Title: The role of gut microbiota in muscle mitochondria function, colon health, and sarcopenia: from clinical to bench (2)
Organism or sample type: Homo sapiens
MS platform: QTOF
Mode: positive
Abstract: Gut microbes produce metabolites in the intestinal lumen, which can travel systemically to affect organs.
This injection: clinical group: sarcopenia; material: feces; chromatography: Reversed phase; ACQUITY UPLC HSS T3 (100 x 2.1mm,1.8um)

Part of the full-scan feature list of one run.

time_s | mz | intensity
127 | 270.144 | 8.1e2
127 | 157.084 | 5.9e2
127 | 345.213 | 5.1e2
127 | 302.207 | 4.6e2
127 | 234.079 | 3.9e2
127 | 306.181 | 9.2e2
127 | 195.113 | 8.4e2
127 | 215.102 | 7.5e2
127 | 312.198 | 3.7e2
127 | 194.118 | 3.6e2
127 | 231.113 | 3.1e2
128 | 197.091 | 6.5e2
128 | 69.516 | 3.9e2
128 | 247.130 | 3.4e2
128 | 127.956 | 3.3e2
128 | 136.062 | 3.0e2
128 | 293.150 | 5.8e2
128 | 152.106 | 3.7e2
128 | 128.951 | 3.2e2
128 | 211.144 | 2.9e2
128 | 320.144 | 2.9e2
128 | 253.070 | 2.5e2
129 | 184.096 | 8.8e2
129 | 122.965 | 5.3e2
129 | 127.039 | 4.2e2
129 | 206.118 | 4.1e2
129 | 141.005 | 3.4e2
129 | 183.102 | 3.0e2
129 | 181.072 | 6.6e2
129 | 334.185 | 3.4e2
129 | 238.143 | 3.1e2
129 | 101.008 | 2.8e2
129 | 87.044 | 2.8e2
129 | 165.054 | 2.8e2
129 | 152.071 | 2.4e2
130 | 375.186 | 4.0e2
130 | 127.076 | 3.7e2
130 | 268.119 | 3.5e2
130 | 238.071 | 1.0e3
130 | 701.281 | 9.0e2
130 | 213.098 | 7.6e2
130 | 164.093 | 6.6e2
130 | 236.093 | 5.5e2
130 | 260.160 | 5.1e2
130 | 230.156 | 4.4e2
130 | 338.123 | 3.6e2
130 | 206.081 | 3.1e2
130 | 261.127 | 2.9e2
131 | 72.081 | 9.0e2
131 | 253.154 | 6.9e2
131 | 224.128 | 5.9e2
131 | 203.175 | 4.6e2
131 | 98.962 | 4.2e2
131 | 144.103 | 4.1e2
131 | 294.141 | 3.5e2
131 | 324.145 | 3.4e2
131 | 185.081 | 2.7e2
131 | 100.973 | 2.6e2
131 | 74.932 | 2.6e2
131 | 290.139 | 7.1e2
131 | 274.108 | 5.1e2
131 | 223.107 | 4.5e2
131 | 331.196 | 3.7e2
131 | 282.135 | 3.5e2
131 | 240.086 | 3.3e2
132 | 190.144 | 1.0e3
132 | 212.126 | 9.8e2
132 | 172.134 | 9.6e2
132 | 260.053 | 4.6e2
132 | 155.070 | 4.1e2
132 | 304.186 | 3.9e2
132 | 156.138 | 3.8e2
132 | 84.045 | 3.6e2
132 | 255.084 | 3.2e2
132 | 182.081 | 3.0e2
132 | 141.091 | 6.5e2
132 | 97.065 | 4.6e2
133 | 216.123 | 9.2e2
133 | 111.044 | 8.5e2
133 | 284.196 | 4.2e2
133 | 225.074 | 4.2e2
133 | 126.022 | 4.0e2
133 | 95.086 | 3.8e2
133 | 196.143 | 3.3e2
133 | 179.070 | 2.5e2
133 | 241.107 | 2.5e2
133 | 148.112 | 1.1e3
133 | 175.123 | 9.9e2
133 | 137.060 | 6.1e2
133 | 254.139 | 5.0e2
133 | 194.039 | 4.6e2
133 | 219.113 | 4.3e2
133 | 203.140 | 3.6e2
133 | 197.080 | 3.4e2
134 | 116.070 | 9.1e2
134 | 277.117 | 8.2e2
134 | 322.201 | 4.2e2
134 | 366.129 | 4.0e2
134 | 292.153 | 2.8e2
134 | 204.077 | 7.3e2
134 | 244.069 | 5.4e2
134 | 227.078 | 4.6e2
134 | 385.110 | 4.2e2
134 | 281.150 | 4.1e2
134 | 112.076 | 3.9e2
134 | 332.181 | 3.7e2
135 | 157.084 | 1.0e3
135 | 371.192 | 9.1e2
135 | 184.133 | 9.0e2
135 | 343.186 | 8.3e2
135 | 171.040 | 8.1e2
135 | 258.112 | 5.9e2
135 | 288.191 | 5.4e2
135 | 134.060 | 4.6e2
135 | 267.134 | 9.3e2
135 | 207.111 | 9.0e2
135 | 280.154 | 8.0e2
135 | 302.138 | 7.7e2
135 | 284.096 | 5.0e2
135 | 302.207 | 4.0e2
136 | 126.092 | 8.9e2
136 | 172.989 | 6.2e2
136 | 280.118 | 3.8e2
136 | 143.118 | 3.3e2
136 | 331.950 | 2.7e2
136 | 316.121 | 1.1e3
136 | 162.055 | 6.8e2
136 | 69.516 | 2.8e2
137 | 70.958 | 8.3e2
137 | 208.060 | 5.4e2
137 | 225.100 | 5.1e2
137 | 323.121 | 4.4e2
137 | 115.952 | 3.1e2
137 | 235.143 | 2.7e2
137 | 259.176 | 5.1e2
137 | 142.061 | 3.7e2
138 | 222.112 | 5.0e2
138 | 320.011 | 4.4e2
138 | 240.133 | 4.2e2
138 | 182.081 | 3.2e2
138 | 311.160 | 1.0e3
138 | 254.102 | 5.7e2
138 | 305.150 | 4.8e2
138 | 79.055 | 3.2e2
139 | 181.048 | 7.7e2
139 | 253.127 | 7.2e2
139 | 113.060 | 6.4e2
139 | 222.148 | 6.2e2
139 | 239.139 | 5.9e2
139 | 336.155 | 5.7e2
139 | 194.118 | 5.5e2
139 | 202.107 | 5.4e2
139 | 295.034 | 4.9e2
139 | 197.012 | 4.8e2
139 | 293.156 | 4.4e2
139 | 278.063 | 3.7e2
139 | 200.092 | 3.3e2
139 | 105.070 | 1.3e3
139 | 141.055 | 1.1e3
139 | 192.066 | 1.1e3
139 | 122.096 | 7.8e2
139 | 385.110 | 7.1e2
139 | 224.091 | 6.7e2
139 | 233.128 | 5.9e2
139 | 156.102 | 5.3e2
139 | 310.000 | 3.8e2
139 | 210.112 | 3.4e2
140 | 326.142 | 5.7e2
140 | 289.089 | 5.2e2
140 | 214.051 | 4.4e2
140 | 380.155 | 4.3e2
140 | 301.140 | 3.0e2
140 | 334.130 | 2.7e2
140 | 211.144 | 9.3e2
140 | 203.139 | 6.5e2
140 | 367.099 | 4.6e2
140 | 136.923 | 4.0e2
140 | 181.086 | 3.4e2
140 | 277.117 | 3.3e2
140 | 309.145 | 3.0e2
140 | 323.160 | 2.9e2
141 | 198.123 | 9.7e2
141 | 266.125 | 9.1e2
141 | 174.059 | 4.7e2
141 | 368.167 | 4.2e2
141 | 151.092 | 4.0e2
141 | 303.136 | 4.0e2
141 | 232.111 | 3.6e2
141 | 93.070 | 2.6e2
141 | 218.139 | 8.7e2
141 | 150.084 | 6.4e2
141 | 301.175 | 3.9e2
141 | 322.201 | 3.6e2
142 | 148.107 | 3.5e2
142 | 172.097 | 7.6e2
142 | 285.134 | 5.0e2
143 | 146.060 | 1.3e3
143 | 701.281 | 9.4e2
143 | 130.065 | 9.4e2
143 | 144.081 | 7.1e2
